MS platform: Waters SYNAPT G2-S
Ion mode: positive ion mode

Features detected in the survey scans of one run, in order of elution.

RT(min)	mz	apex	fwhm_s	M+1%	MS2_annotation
7.12	183.191	1.5e3	19	-
7.12	391.146	1.2e3	9	-
7.15	275.089	1.2e3	28	-
7.19	170.126	3.6e3	18	8
7.22	111.090	4.8e3	17	9
7.22	154.084	4.0e3	60	13
7.22	302.100	3.1e3	48	27
7.22	208.093	1.2e3	30	-
7.24	129.100	3.2e3	9	-
7.24	417.160	1.7e3	36	-
7.24	432.170	1.3e3	22	-
7.24	554.283	1.3e3	12	33
7.24	369.161	1.2e3	7	-
7.27	408.171	3.5e3	22	26
7.27	253.114	2.6e3	30	-
7.27	386.185	2.1e3	11	-
7.27	351.148	1.9e3	13	-
7.27	354.234	1.5e3	13	22
7.27	194.099	1.4e3	11	-
7.27	307.123	1.2e3	18	-
7.27	488.196	1.1e3	17	-
7.29	182.078	5.6e3	59	15
7.29	194.114	3.9e3	57	-	C11H16NO2+
7.29	483.246	2.8e3	13	-
7.29	466.222	1.9e3	12	-
7.29	354.231	1.5e3	22	22
7.29	373.135	1.5e3	28	-
7.29	521.202	1.2e3	10	-
7.29	395.185	1.2e3	13	-
7.29	505.226	1.1e3	9	-
7.29	479.206	1.1e3	18	-
7.37	459.466	2.2e3	61	-
7.40	873.251	1.1e3	4	54
7.43	84.080	1.3e3	4	-
7.45	128.116	3.4e3	7	9
7.45	751.217	2.2e3	36	37
7.50	908.238	1.2e3	6	-
7.52	542.911	1.3e3	8	49
7.52	111.090	1.2e3	2	-
7.52	529.879	3.4e3	13	-
